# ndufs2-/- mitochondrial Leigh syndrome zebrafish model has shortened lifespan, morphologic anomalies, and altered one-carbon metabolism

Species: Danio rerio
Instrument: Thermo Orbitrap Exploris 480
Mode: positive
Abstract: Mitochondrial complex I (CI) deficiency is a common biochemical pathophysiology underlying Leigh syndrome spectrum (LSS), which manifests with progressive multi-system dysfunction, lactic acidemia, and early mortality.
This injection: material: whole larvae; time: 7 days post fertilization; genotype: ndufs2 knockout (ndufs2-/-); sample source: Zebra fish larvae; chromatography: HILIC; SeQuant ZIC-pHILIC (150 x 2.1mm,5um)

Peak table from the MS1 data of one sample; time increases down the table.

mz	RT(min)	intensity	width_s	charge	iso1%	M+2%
135.085	9.17	8.2e4	21	-	-	-
1135.187	9.19	1.5e6	39	-	-	-
1032.171	9.19	8.7e5	39	-	-	-
1031.351	9.19	5.2e5	34	-	-	-
417.163	9.19	3.5e5	11	1	18	-
98.984	9.19	2.8e5	21	-	-	-
207.006	9.19	1.7e5	13	-	-	-
494.056	9.19	1.7e5	13	-	-	-
1133.584	9.19	1.3e5	13	-	-	-
140.986	9.19	1.2e5	36	-	-	-
1136.783	9.19	1.1e5	17	-	-	-
1132.982	9.19	1.1e5	16	-	-	-
126.970	9.19	1.0e5	31	-	-	-
1033.987	9.19	1.0e5	9	-	-	-
402.057	9.19	1.0e5	13	-	-	-
263.088	9.21	1.5e6	39	1	12	-
261.038	9.21	1.3e6	11	-	-	-
283.020	9.21	1.2e6	13	1	8	-
945.990	9.21	8.2e5	33	-	-	-
90.091	9.21	8.0e5	34	-	-	-
225.016	9.21	5.6e5	10	-	-	-
298.993	9.21	3.4e5	13	-	-	-
195.123	9.21	3.0e5	7	-	-	-
631.150	9.21	2.5e5	11	-	-	-
529.128	9.21	2.5e5	10	-	-	-
320.975	9.21	2.3e5	11	-	-	-
332.109	9.21	1.2e5	9	-	-	-
180.087	9.21	1.2e5	39	-	-	-
872.990	9.21	1.0e5	9	-	-	-
127.039	9.21	9.9e4	7	-	-	-
140.995	9.24	3.0e5	9	-	-	-
352.118	9.24	1.7e5	11	-	-	-
255.027	9.24	1.5e5	9	-	-	-
485.281	9.24	1.3e5	12	-	-	-
237.016	9.26	1.5e6	11	1	8	-
313.030	9.26	9.5e5	10	-	-	-
273.038	9.26	8.7e5	11	-	-	-
329.004	9.26	3.0e5	10	-	-	-
350.986	9.26	1.8e5	9	-	-	-
134.118	9.26	1.6e5	44	-	-	-
191.011	9.26	1.5e5	7	-	-	-
1027.896	9.26	9.4e4	13	-	-	-
303.048	9.29	6.0e5	13	-	-	-
945.656	9.29	4.5e5	33	-	-	-
335.012	9.29	1.6e5	12	-	-	-
343.041	9.29	1.3e5	10	-	-	-
396.833	9.29	8.9e4	16	-	-	-
675.284	9.31	8.7e5	14	1	30	-
484.277	9.31	6.4e5	14	-	-	-
195.123	9.31	2.6e5	14	-	-	-
158.081	9.31	2.2e5	342	-	-	-
1156.291	9.31	1.3e5	7	-	-	-
377.167	9.31	1.2e5	9	-	-	-
697.266	9.31	1.2e5	10	-	-	-
960.828	9.31	1.0e5	6	-	-	-
380.859	9.31	9.8e4	17	-	-	-
873.376	9.31	9.6e4	12	-	-	-
174.896	9.31	9.5e4	26	-	-	-
158.922	9.33	2.3e5	30	-	-	-
465.052	9.33	1.8e5	10	-	-	-
262.907	9.33	1.5e5	21	-	-	-
177.124	9.33	1.4e5	32	-	-	-
758.223	9.33	9.2e4	30	-	-	-
1030.805	9.33	8.4e4	11	-	-	-
186.017	9.36	4.4e5	10	-	-	-
449.078	9.36	4.4e5	10	-	-	-
946.240	9.36	3.5e5	27	-	-	-
290.146	9.36	3.2e5	9	-	-	-
136.062	9.36	3.1e5	11	-	-	-
142.948	9.36	3.0e5	26	-	-	-
114.067	9.36	1.9e5	14	-	-	-
278.881	9.36	1.7e5	21	-	-	-
391.183	9.36	1.5e5	10	-	-	-
894.183	9.36	1.4e5	13	-	-	-
250.025	9.36	1.4e5	37	-	-	-
285.070	9.36	1.3e5	20	-	-	-
298.053	9.36	1.2e5	10	-	-	-
177.087	9.36	1.2e5	36	-	-	-
262.140	9.36	1.1e5	9	-	-	-
198.028	9.38	5.6e5	9	-	-	-
462.130	9.38	5.4e5	11	1	16	-
181.109	9.38	2.6e5	39	-	-	-
178.993	9.38	2.5e5	9	-	-	-
305.099	9.38	2.0e5	13	-	-	-
331.054	9.38	1.6e5	19	-	-	-
234.078	9.38	1.4e5	19	-	-	-
194.967	9.38	1.3e5	9	-	-	-
1030.532	9.38	1.2e5	13	-	-	-
346.125	9.38	8.6e4	7	-	-	-
284.088	9.38	8.2e4	7	-	-	-
268.133	9.41	5.0e5	30	-	-	-
130.159	9.41	3.4e5	291	-	-	-
176.140	9.41	2.1e5	12	-	-	-
124.087	9.41	1.7e5	54	-	-	-
276.156	9.43	3.8e5	10	-	-	-
403.133	9.43	2.9e5	17	-	-	-
122.083	9.43	2.5e5	11	-	-	-
391.129	9.43	1.6e5	10	-	-	-
117.074	9.43	8.2e4	23	-	-	-
589.045	9.45	1.2e6	9	1	18	-
426.992	9.45	9.5e5	10	1	9	-
611.027	9.45	4.9e5	10	-	-	-
605.019	9.45	4.4e5	9	1	18	-
329.110	9.45	4.0e5	10	-	-	-
627.001	9.45	3.4e5	10	-	-	-
346.042	9.45	3.0e5	10	-	-	-
157.061	9.45	1.8e5	22	-	-	-
307.033	9.45	1.2e5	9	-	-	-
428.080	9.45	1.2e5	12	-	-	-
362.016	9.45	1.2e5	9	-	-	-
1155.101	9.45	1.1e5	10	-	-	-
596.111	9.45	1.0e5	7	-	-	-
422.037	9.48	1.1e6	10	1	12	-
442.966	9.48	3.6e5	10	-	-	-
364.066	9.48	3.3e5	11	-	-	-
809.013	9.48	3.2e5	7	-	-	-
574.129	9.48	2.8e5	10	-	-	-
97.029	9.48	2.0e5	10	-	-	-
320.975	9.48	2.0e5	7	-	-	-
97.028	9.48	1.4e5	10	-	-	-
758.571	9.48	1.3e5	59	-	-	-
567.063	9.48	1.2e5	9	-	-	-
227.067	9.48	1.2e5	9	-	-	-
871.058	9.48	1.1e5	6	-	-	-
888.613	9.48	1.1e5	9	-	-	-
194.103	9.48	9.6e4	29	-	-	-
115.087	9.48	9.0e4	17	-	-	-
283.019	9.50	1.4e6	9	-	-	-
318.094	9.50	1.1e6	10	1	10	-
98.984	9.50	7.9e5	10	-	-	-
665.040	9.50	4.3e5	7	-	-	-
298.993	9.50	4.0e5	9	-	-	-
538.084	9.50	3.8e5	10	-	-	-
849.076	9.50	2.1e5	6	-	-	-
647.030	9.50	2.1e5	6	-	-	-
305.001	9.50	2.1e5	7	-	-	-
827.094	9.50	1.9e5	6	-	-	-
445.140	9.50	1.6e5	10	-	-	-
152.057	9.50	1.5e5	14	-	-	-
331.154	9.50	1.2e5	20	-	-	-
258.111	9.50	1.1e5	24	-	-	-
120.102	9.50	8.6e4	31	-	-	-
685.203	9.50	8.1e4	13	-	-	-
278.064	9.52	1.3e6	10	-	-	-
243.027	9.52	1.1e6	10	-	-	-
261.038	9.52	1.1e6	10	-	-	-
521.068	9.52	3.7e5	6	-	-	-
127.039	9.55	1.4e6	10	-	-	-
207.006	9.55	1.3e6	10	-	-	-
210.080	9.55	5.2e5	102	-	-	-
436.139	9.55	3.4e5	14	-	-	-
912.007	9.55	3.4e5	7	-	-	-
811.986	9.55	2.3e5	6	-	-	-
179.064	9.55	1.6e5	218	-	-	-
649.933	9.55	1.5e5	49	-	-	-
1074.061	9.55	1.4e5	7	-	-	-
1136.883	9.55	1.4e5	14	-	-	-
820.171	9.55	1.3e5	14	-	-	-
200.184	9.55	1.0e5	19	-	-	-
768.034	9.57	7.4e5	10	-	-	-
532.973	9.57	6.0e5	6	-	-	-
1096.029	9.57	3.0e5	9	-	-	-
381.151	9.57	1.8e5	29	-	-	-
99.055	9.57	1.3e5	43	-	-	-
1049.722	9.60	1.1e6	7	-	-	-
574.000	9.60	5.2e5	7	-	-	-
277.104	9.60	3.7e5	9	-	-	-
511.011	9.60	3.6e5	6	-	-	-
172.153	9.60	2.3e5	393	-	-	-
127.001	9.60	1.9e5	11	-	-	-
428.142	9.60	1.9e5	9	-	-	-
610.185	9.60	1.7e5	337	-	-	-
565.994	9.60	1.6e5	11	-	-	-
649.023	9.60	1.4e5	19	-	-	-
507.974	9.60	1.4e5	10	-	-	-
230.248	9.60	1.2e5	40	-	-	-
1045.540	9.60	1.1e5	19	-	-	-
1027.892	9.60	1.0e5	10	-	-	-
807.574	9.60	1.0e5	27	-	-	-
507.990	9.62	9.5e5	7	-	-	-
567.929	9.62	9.1e5	23	1	16	25
529.959	9.62	5.6e5	9	-	-	-
115.219	9.62	3.9e5	6	-	-	-
651.047	9.62	3.2e5	19	-	-	-
508.023	9.62	2.7e5	16	-	-	-
1156.916	9.62	2.7e5	19	-	-	-
508.027	9.62	1.9e5	7	-	-	-
228.233	9.62	1.1e5	331	-	-	-
132.494	9.62	9.8e4	7	-	-	-
547.000	9.64	1.7e6	17	1	17	15
532.974	9.64	1.2e6	13	1	24	-
1117.977	9.64	4.3e5	13	1	54	41
604.988	9.64	3.8e5	13	-	-	-
592.969	9.64	3.6e5	12	-	-	-
547.984	9.64	3.6e5	14	-	-	-
136.061	9.64	3.5e5	16	-	-	-
525.031	9.64	3.2e5	14	-	-	-
610.980	9.64	2.3e5	10	-	-	-
589.995	9.64	2.3e5	14	-	-	-
629.974	9.64	2.1e5	12	-	-	-
684.204	9.64	1.9e5	228	-	-	-
588.027	9.64	1.7e5	16	-	-	-
1045.812	9.64	1.2e5	10	-	-	-
1155.095	9.64	9.6e4	10	-	-	-
1138.380	9.64	9.4e4	13	-	-	-
545.951	9.67	1.4e6	13	1	14	-
1076.950	9.67	1.2e6	11	1	40	26
142.035	9.67	1.0e6	19	-	-	-
158.013	9.67	8.2e5	19	-	-	-
428.038	9.67	7.3e5	19	-	-	-
1052.947	9.67	6.5e5	11	1	29	-
115.220	9.67	6.0e5	9	-	-	-
1074.915	9.67	5.6e5	12	1	36	24
652.006	9.67	4.7e5	13	-	-	-
652.990	9.67	3.9e5	13	1	37	53
224.088	9.67	3.3e5	16	-	-	-
1047.955	9.67	3.3e5	10	2	92	-
1059.440	9.67	2.4e5	10	-	-	-
112.778	9.67	2.4e5	12	-	-	-
127.002	9.67	2.2e5	11	-	-	-
164.067	9.67	2.0e5	16	-	-	-
82.537	9.67	2.0e5	12	-	-	-
221.018	9.67	1.8e5	22	-	-	-
290.270	9.67	1.8e5	53	-	-	-
629.078	9.67	1.8e5	20	-	-	-
1118.961	9.67	1.7e5	7	1	105	-
217.050	9.67	1.6e5	19	-	-	-
132.494	9.67	1.4e5	9	-	-	-
643.928	9.67	1.3e5	16	-	-	-
203.007	9.67	1.3e5	22	-	-	-
126.022	9.67	1.3e5	33	-	-	-
732.555	9.67	1.2e5	56	-	-	-
117.661	9.67	1.2e5	7	-	-	-
140.002	9.69	1.7e6	17	-	-	-
199.039	9.69	1.3e6	17	1	8	-
633.996	9.69	8.6e5	13	1	33	33
166.052	9.69	7.9e5	17	-	-	-
410.027	9.69	7.5e5	17	-	-	-
345.105	9.69	6.3e5	11	-	-	-
588.015	9.69	6.3e5	14	-	-	-
124.024	9.69	5.2e5	16	-	-	-
649.973	9.69	4.2e5	13	-	-	-
348.071	9.69	4.0e5	17	-	-	-
94.045	9.69	3.6e5	9	-	-	-
668.968	9.69	2.8e5	14	-	-	-
1080.922	9.69	2.4e5	14	-	-	-
1134.948	9.69	2.4e5	17	-	-	-
654.970	9.69	2.3e5	9	-	-	-
560.926	9.69	2.2e5	11	-	-	-
945.990	9.69	2.2e5	16	-	-	-
1157.918	9.69	1.9e5	13	-	-	-
102.034	9.69	1.7e5	6	-	-	-
671.001	9.69	1.3e5	7	-	-	-
222.055	9.69	1.0e5	9	-	-	-
375.225	9.69	9.4e4	9	-	-	-
508.014	9.72	9.1e5	17	1	14	-
622.021	9.72	5.8e5	17	1	27	-
591.983	9.72	3.1e5	20	-	-	-
1006.076	9.72	1.9e5	10	-	-	-
1133.285	9.72	1.8e5	14	-	-	-
670.992	9.72	1.7e5	22	-	-	-
174.076	9.72	1.5e5	333	-	-	-
645.952	9.72	1.4e5	7	-	-	-
226.776	9.72	1.4e5	24	-	-	-
98.975	9.72	1.3e5	13	-	-	-
145.097	9.72	1.1e5	336	-	-	-
180.077	9.72	8.4e4	47	-	-	-
184.046	9.72	8.3e4	7	-	-	-
529.960	9.74	6.8e5	11	-	-	-
160.046	9.74	4.3e5	19	-	-	-
232.083	9.74	2.7e5	10	-	-	-
507.982	9.74	2.3e5	4	-	-	-
187.127	9.74	2.2e5	343	-	-	-
176.023	9.74	1.6e5	19	-	-	-
143.036	9.74	1.3e5	10	-	-	-
545.960	9.76	1.0e6	24	-	-	-
136.097	9.76	3.9e5	21	-	-	-
375.115	9.76	3.7e5	11	-	-	-
214.091	9.76	3.0e5	30	-	-	-
961.661	9.76	2.3e5	16	-	-	-
601.953	9.76	2.1e5	19	-	-	-
202.074	9.76	1.9e5	20	-	-	-
123.041	9.76	1.6e5	19	-	-	-
159.113	9.76	1.5e5	80	-	-	-
567.971	9.76	1.2e5	27	-	-	-
223.075	9.76	1.1e5	29	-	-	-
344.229	9.76	1.0e5	36	-	-	-
834.602	9.76	9.5e4	29	-	-	-
786.602	9.76	9.4e4	23	-	-	-
174.128	9.79	2.0e5	340	-	-	-
243.073	9.79	1.6e5	7	-	-	-
575.002	9.79	1.3e5	14	-	-	-
1138.781	9.79	1.2e5	9	-	-	-
239.106	9.79	1.2e5	19	-	-	-
112.112	9.79	1.1e5	85	-	-	-
685.204	9.79	1.0e5	20	-	-	-
171.149	9.81	1.6e6	176	-	-	-
252.054	9.81	1.1e6	11	1	12	-
1154.294	9.81	6.0e5	24	-	-	-
270.149	9.81	3.6e5	17	-	-	-
1134.283	9.81	3.2e5	7	-	-	-
888.382	9.81	2.7e5	19	-	-	-
192.051	9.81	1.6e5	9	-	-	-
837.049	9.81	8.7e4	7	-	-	-
104.071	9.84	1.4e6	10	-	-	-
1133.084	9.84	2.0e5	7	-	-	-
126.103	9.84	1.1e5	17	-	-	-
265.112	9.86	5.5e5	49	-	-	-
134.118	9.86	8.2e4	80	-	-	-
1120.157	9.88	1.3e6	11	1	35	8
744.084	9.88	1.1e6	14	1	25	-
1142.126	9.88	1.0e6	11	1	46	20
484.118	9.88	7.6e5	13	1	13	9
635.130	9.88	6.6e5	11	1	18	14
262.051	9.88	3.5e5	14	-	-	-
1031.350	9.88	2.7e5	13	-	-	-
408.108	9.88	1.9e5	17	-	-	-
836.050	9.88	1.7e5	13	-	-	-
386.131	9.88	1.5e5	11	-	-	-
538.128	9.88	1.5e5	10	-	-	-
1164.108	9.88	1.5e5	10	-	-	-
308.082	9.88	1.0e5	7	-	-	-
238.038	9.91	1.4e6	10	1	7	-
613.144	9.91	2.8e5	11	-	-	-
613.143	9.91	2.8e5	9	-	-	-
307.586	9.91	2.0e5	13	-	-	-
946.073	9.91	1.9e5	16	-	-	-
945.572	9.91	1.8e5	11	3	168	-
651.107	9.91	1.7e5	10	-	-	-
277.140	9.91	1.2e5	11	-	-	-
177.124	9.91	1.2e5	24	-	-	-
309.095	9.91	9.9e4	19	-	-	-
595.149	9.91	8.6e4	7	-	-	-
307.084	9.93	1.3e6	10	-	-	-
268.133	9.93	5.1e5	23	-	-	-
195.123	9.93	3.3e5	29	-	-	-
1154.694	9.93	2.5e5	16	-	-	-
613.177	9.93	2.3e5	13	-	-	-
333.170	9.93	1.3e5	16	-	-	-
133.080	9.93	1.1e5	11	-	-	-
1154.895	9.93	1.1e5	17	-	-	-
112.051	9.93	1.1e5	22	-	-	-
266.116	9.93	1.0e5	14	-	-	-
502.123	9.93	9.5e4	9	-	-	-
122.072	9.93	9.1e4	17	-	-	-
651.116	9.96	8.9e5	11	1	18	14
556.139	9.96	3.4e5	11	-	-	-
331.055	9.96	2.7e5	16	-	-	-
887.842	9.96	1.8e5	13	-	-	-
669.080	9.96	8.3e4	10	-	-	-
315.081	9.98	1.7e6	17	1	9	-
104.071	9.98	1.6e6	56	-	-	-
1031.715	9.98	9.5e5	20	-	-	-
316.115	9.98	2.4e5	10	-	-	-
673.098	9.98	1.4e5	13	-	-	-
589.911	9.98	1.4e5	16	-	-	-
165.114	9.98	1.3e5	120	-	-	-
99.055	9.98	1.2e5	281	-	-	-
173.092	9.98	8.3e4	62	-	-	-
161.129	10.00	6.0e5	19	-	-	-
887.996	10.00	4.1e5	10	-	-	-
404.026	10.00	4.0e5	13	-	-	-
657.124	10.00	3.0e5	14	-	-	-
250.052	10.00	2.2e5	11	-	-	-
888.536	10.00	2.0e5	13	-	-	-
234.078	10.00	1.9e5	14	-	-	-
292.010	10.00	1.7e5	10	-	-	-
945.656	10.00	1.4e5	26	2	106	-
331.154	10.00	1.4e5	17	-	-	-
671.915	10.00	1.0e5	14	-	-	-
200.059	10.00	9.9e4	11	-	-	-
202.065	10.00	9.4e4	16	-	-	-
590.091	10.03	2.0e5	14	-	-	-
573.937	10.03	1.2e5	24	-	-	-
142.948	10.03	8.4e4	11	-	-	-
589.953	10.03	8.2e4	23	-	-	-
403.133	10.05	2.9e5	17	-	-	-
551.968	10.05	2.7e5	14	-	-	-
567.942	10.05	1.8e5	19	-	-	-
945.488	10.05	1.1e5	16	-	-	-
207.155	10.05	1.1e5	7	-	-	-
114.092	10.05	9.6e4	59	-	-	-
123.078	10.05	8.6e4	16	-	-	-
115.063	10.05	8.0e4	43	-	-	-
176.140	10.07	2.5e5	9	-	-	-
153.064	10.07	9.5e4	16	-	-	-
158.922	10.07	8.0e4	7	-	-	-
277.104	10.10	5.2e5	10	-	-	-
208.118	10.10	4.1e5	346	-	-	-
259.093	10.10	1.7e5	13	-	-	-
946.241	10.10	1.1e5	9	-	-	-
715.967	10.10	1.1e5	11	-	-	-
281.100	10.10	9.4e4	21	-	-	-
246.939	10.10	8.4e4	7	-	-	-
217.082	10.10	8.1e4	63	-	-	-
131.118	10.12	2.7e5	19	-	-	-
345.088	10.12	1.7e5	66	-	-	-
177.087	10.12	1.3e5	21	-	-	-
230.965	10.12	1.2e5	7	-	-	-
214.253	10.12	8.5e4	152	-	-	-
